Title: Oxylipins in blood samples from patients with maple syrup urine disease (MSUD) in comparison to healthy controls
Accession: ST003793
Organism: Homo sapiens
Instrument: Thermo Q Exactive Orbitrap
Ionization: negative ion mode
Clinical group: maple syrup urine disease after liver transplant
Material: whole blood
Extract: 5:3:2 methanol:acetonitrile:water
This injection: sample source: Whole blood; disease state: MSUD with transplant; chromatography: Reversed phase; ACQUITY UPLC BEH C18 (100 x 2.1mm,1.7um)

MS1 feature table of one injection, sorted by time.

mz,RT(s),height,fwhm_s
554.310,296,1.1e5,4
652.384,296,1.1e5,10
734.425,296,9.6e4,4
341.270,296,8.6e4,3
572.337,296,6.5e4,6
668.415,296,6.5e4,2
644.358,296,5.8e4,9
744.410,296,5.3e4,13
164.926,296,4.0e4,23
682.393,296,3.6e4,3
576.294,296,3.6e4,2
299.259,296,1.3e5,3
437.191,296,8.1e4,2
483.252,296,6.6e4,3
604.289,296,5.6e4,3
529.283,296,4.2e4,2
706.357,296,4.1e4,6
750.456,297,4.2e4,12
650.404,297,2.3e5,3
249.186,297,7.7e4,3
411.242,297,6.5e4,3
614.269,297,5.6e4,4
310.931,297,4.0e4,24
225.186,297,1.5e5,3
660.388,297,6.9e4,5
714.399,297,4.0e4,8
210.878,297,3.8e4,72
455.269,297,3.8e4,2
346.056,297,3.6e4,30
594.342,298,3.5e5,3
433.236,298,2.9e5,3
596.297,298,1.3e5,3
281.248,298,1.1e5,3
664.384,298,1.1e5,9
510.237,298,9.0e4,3
321.220,298,6.4e4,4
676.383,298,6.3e4,8
447.064,298,6.0e4,2
468.239,298,6.0e4,12
305.216,298,3.6e4,6
588.254,298,2.3e5,3
616.362,298,2.0e5,3
568.326,298,1.7e5,6
658.374,298,1.2e5,5
582.237,298,9.9e4,3
666.363,298,8.4e4,6
552.204,298,7.3e4,3
669.297,298,5.5e4,3
113.070,298,4.8e4,3
616.326,298,4.2e4,7
536.241,298,4.1e4,3
656.241,298,3.6e4,3
506.325,299,3.6e5,3
702.322,299,1.3e5,4
638.277,299,5.0e4,3
680.326,299,6.0e4,3
624.306,299,4.9e4,3
696.305,299,4.8e4,3
590.347,300,1.6e5,5
618.306,300,1.2e5,5
620.323,300,4.7e4,4
522.284,300,4.0e5,3
610.373,300,1.9e5,8
682.431,300,1.6e5,3
299.202,300,1.2e5,3
519.225,300,9.0e4,4
517.390,300,6.3e4,3
394.273,300,5.4e4,3
365.270,300,3.8e4,3
451.207,300,4.1e4,3
455.220,300,3.9e4,4
512.217,300,3.6e4,8
666.399,301,2.4e5,5
275.202,301,1.6e5,3
680.379,301,1.6e5,3
646.373,301,1.3e5,8
462.228,301,6.2e4,3
748.441,301,5.7e4,4
403.195,301,5.4e4,12
533.241,301,5.2e4,4
480.310,301,4.8e4,2
596.321,301,4.3e4,8
573.303,301,4.3e4,3
668.378,301,4.0e4,2
492.220,301,4.3e5,4
485.212,301,3.0e5,4
562.315,301,1.9e5,10
564.331,301,1.5e5,5
526.233,301,1.1e5,5
732.408,301,7.6e4,3
630.378,301,6.5e4,5
356.187,301,5.0e4,3
102.955,301,3.9e4,31
518.250,301,3.8e4,2
283.228,301,3.5e4,5
500.217,302,5.7e4,8
535.238,302,4.6e4,5
450.199,302,4.0e4,2
636.316,302,4.0e4,3
571.289,302,4.1e5,4
506.234,302,1.8e5,4
608.358,302,1.3e5,5
690.399,302,1.2e5,10
299.259,302,9.1e4,4
483.370,302,6.9e4,4
476.243,302,7.0e4,3
596.298,303,4.3e5,3
618.378,303,2.9e5,3
523.364,303,2.4e5,4
669.326,303,1.2e5,3
588.331,303,1.1e5,4
178.888,303,7.2e4,160
610.337,303,6.9e4,10
664.285,303,6.8e4,2
594.305,303,5.8e4,5
540.249,303,5.4e4,3
626.284,303,5.1e4,4
653.302,303,5.0e4,3
498.220,303,4.9e4,7
686.368,303,4.7e4,8
691.403,303,4.3e4,17
760.441,303,4.2e4,10
578.311,304,4.1e5,4
616.362,304,2.3e5,4
505.227,304,2.3e5,3
614.270,304,2.2e5,3
521.348,304,1.8e5,3
636.389,304,1.5e5,9
281.248,304,1.3e5,3
584.357,304,1.3e5,3
139.006,304,1.2e5,110
536.254,304,9.8e4,2
692.415,304,9.2e4,16
608.253,304,8.3e4,3
644.319,304,8.1e4,7
592.275,304,7.8e4,3
176.912,304,6.5e4,102
439.264,304,6.5e4,3
676.348,304,5.4e4,4
491.212,304,4.9e4,4
562.256,304,4.5e4,3
119.574,304,4.5e4,3
682.257,304,4.3e4,3
684.388,304,4.2e4,2
533.289,304,4.1e4,3
598.249,304,4.0e4,2
491.230,304,4.0e4,6
672.389,304,1.3e5,6
578.220,304,6.5e4,3
486.299,304,5.6e4,3
475.235,304,4.3e4,3
234.929,304,3.6e4,141
670.300,304,4.4e4,3
457.354,305,8.1e4,3
674.404,305,8.0e4,11
596.358,306,1.6e5,9
669.297,306,1.2e5,4
477.214,306,1.0e5,6
594.378,306,8.7e4,3
647.339,306,4.3e4,3
470.206,306,4.0e4,8
257.212,306,9.4e4,3
362.238,306,4.0e4,3
564.346,306,3.8e5,3
295.228,306,9.5e4,3
748.403,306,7.0e4,5
660.314,306,5.9e4,3
464.314,306,4.6e4,3
622.373,307,3.3e5,3
572.300,307,3.3e5,3
789.339,307,2.6e5,3
520.305,307,1.8e5,6
204.940,307,1.3e5,137
646.335,307,1.1e5,4
638.405,307,1.1e5,6
733.262,307,1.0e5,3
512.235,307,1.0e5,4
255.197,307,8.7e4,5
293.212,307,7.8e4,4
795.274,307,6.9e4,3
200.858,307,6.5e4,25
465.359,307,6.4e4,3
740.472,307,6.2e4,4
660.351,307,6.2e4,9
597.361,307,6.0e4,9
532.305,307,5.4e4,3
753.227,307,5.3e4,2
582.320,307,5.1e4,3
796.463,307,4.2e4,3
725.323,307,4.1e4,2
294.953,307,3.8e4,31
213.186,307,1.8e5,4
544.266,307,1.3e5,3
644.394,307,9.2e4,3
762.457,307,6.3e4,4
614.347,307,6.0e4,4
519.406,307,5.6e4,4
538.315,307,4.7e4,5
636.317,307,4.4e4,3
496.305,307,8.3e4,3
406.273,307,8.3e4,3
620.321,308,1.2e5,4
477.322,308,4.5e4,3
500.396,308,4.0e4,3
602.347,308,3.6e5,4
597.305,308,3.2e5,4
297.244,308,2.4e5,4
604.327,308,1.2e5,5
466.330,308,1.2e5,3
516.323,308,7.3e4,3
316.948,308,6.4e4,32
525.279,308,4.5e4,4
509.289,308,3.9e4,3
698.403,308,3.7e4,6
206.942,309,5.7e4,114
271.228,309,3.9e5,3
358.243,309,3.4e5,3
561.251,309,1.6e5,3
466.294,309,1.1e5,4
251.202,309,9.6e4,3
299.259,309,8.8e4,4
483.274,309,6.0e4,3
164.956,309,6.0e4,30
506.289,309,5.7e4,3
620.394,309,4.2e4,3
459.252,309,4.0e4,3
604.363,310,4.0e5,5
706.431,310,2.2e5,3
622.336,310,1.6e5,4
407.188,310,1.2e5,6
552.332,310,1.1e5,4
550.352,310,1.1e5,4
480.274,310,9.3e4,3
636.353,310,6.0e4,11
512.336,310,4.8e4,3
672.352,310,4.6e4,8
544.318,310,4.5e4,2
506.248,310,4.5e4,21
494.325,310,4.0e4,2
183.012,310,3.9e4,9
547.324,310,3.9e4,9
648.389,311,8.6e4,4
355.286,311,5.7e4,3
504.310,311,2.7e5,3
546.320,311,1.4e5,7
712.443,311,1.1e5,4
437.327,311,5.2e4,3
606.307,311,3.7e4,4
762.419,312,1.9e5,4
754.489,312,1.4e5,4
572.259,312,1.2e5,3
708.410,312,8.7e4,9
684.403,312,8.4e4,4
594.378,312,7.3e4,6
602.311,312,6.4e4,6
342.265,312,6.1e4,3
662.332,312,5.3e4,13
652.420,312,5.1e4,7
566.242,312,3.7e4,2
746.394,312,3.6e4,3
381.232,313,3.1e5,4
628.363,313,2.3e5,4
572.337,313,1.3e5,4
548.336,313,8.0e4,6
492.346,313,7.5e4,3
650.405,313,7.0e4,8
283.228,313,6.3e4,4
720.898,313,6.0e4,17
688.345,313,5.7e4,4
526.251,313,5.4e4,4
542.339,313,5.0e4,3
494.242,313,4.9e4,3
740.437,313,4.7e4,4
429.301,313,4.6e4,2
676.420,313,4.5e4,17
692.451,313,4.0e4,2
388.253,313,3.6e4,2
525.243,313,6.1e4,3
417.211,314,2.2e5,10
449.328,314,1.1e5,3
564.331,314,6.0e4,11
794.410,314,5.5e4,9
530.325,314,5.0e4,2
752.364,314,3.7e4,8
560.336,315,3.9e5,7
618.378,315,1.9e5,5
722.426,315,1.2e5,5
369.205,315,1.1e5,3
548.300,315,1.1e5,4
658.410,315,7.5e4,7
656.394,315,6.9e4,11
523.365,315,4.6e4,4
554.326,315,4.3e4,2
409.259,315,4.2e4,2
745.515,315,3.8e4,3
534.283,315,3.6e4,3
466.294,315,2.6e5,3
509.289,315,1.6e5,3
425.258,315,1.3e5,4
536.337,315,5.6e4,5
556.305,315,4.4e4,3
513.310,315,3.6e4,4
469.284,316,7.5e4,4
766.380,316,7.5e4,6
313.079,316,5.4e4,4
581.141,316,4.2e4,2
774.384,316,3.6e4,10
752.399,316,2.5e5,4
720.446,316,1.8e5,4
384.258,316,1.6e5,4
239.060,316,1.4e5,3
506.289,316,1.3e5,4
780.431,316,7.6e4,5
598.272,316,5.0e4,3
485.267,316,4.7e4,3
678.435,316,3.9e4,9
530.287,317,2.9e5,3
477.225,317,4.4e4,2
408.289,317,4.4e4,2
297.244,318,2.9e5,4
646.373,318,1.2e5,4
507.273,318,1.1e5,3
580.363,318,9.8e4,8
630.340,318,9.3e4,5
633.398,318,8.2e4,8
674.366,318,8.0e4,5
624.389,318,6.9e4,4
654.378,318,6.8e4,4
628.325,318,4.7e4,8
792.395,318,4.4e4,9
662.368,318,3.6e4,14
525.380,318,3.5e5,6
385.260,318,1.3e5,3
750.385,318,1.1e5,8
345.205,318,1.1e5,3
622.410,318,8.8e4,4
730.431,318,8.0e4,4
666.436,318,7.8e4,5
738.384,318,7.0e4,8
620.394,318,6.1e4,7
648.352,318,6.1e4,10
748.441,318,5.8e4,8
746.426,318,5.3e4,8
748.403,318,5.0e4,15
532.304,318,3.6e4,2
464.316,318,3.5e5,3
477.323,318,9.8e4,3
510.284,319,9.5e4,4
431.317,319,5.9e4,3
598.352,319,3.6e4,3
558.334,319,2.0e5,3
508.341,319,1.4e5,3
588.332,319,1.2e5,5
642.379,319,9.3e4,4
704.338,319,6.8e4,3
631.382,319,4.2e4,5
751.388,319,4.0e4,9
708.446,319,4.0e4,6
586.352,320,1.6e5,4
381.338,320,7.4e4,3
702.400,320,6.6e4,4
285.207,320,4.7e4,4
734.425,320,4.5e4,7
634.373,320,2.8e5,3
158.977,320,2.6e5,7
650.368,320,1.8e5,4
530.326,320,1.6e5,3
717.520,320,1.4e5,3
732.445,320,8.6e4,4
776.400,320,7.8e4,11
778.415,320,6.4e4,12
604.327,320,6.1e4,5
578.383,320,4.8e4,3
766.416,320,4.3e4,9
736.442,320,3.9e4,3
415.264,321,2.9e5,3
636.389,321,2.7e5,3
602.347,321,2.4e5,5
736.369,321,9.7e4,6
712.369,321,8.9e4,5
692.415,321,7.7e4,7
656.356,321,3.9e4,4
700.383,321,3.6e4,8
588.368,321,3.2e5,5
632.394,321,2.1e5,8
734.389,321,1.2e5,10
622.373,321,1.1e5,4
391.286,321,5.7e4,3
610.373,321,5.5e4,5
698.352,321,5.2e4,4
478.294,322,3.4e5,3
564.368,322,8.2e4,4
594.378,322,6.9e4,3
600.368,322,6.4e4,3
512.336,322,5.1e4,3
748.369,322,4.5e4,8
696.374,323,3.5e5,3
435.252,323,2.6e5,3
724.405,323,1.4e5,3
450.300,323,1.3e5,3
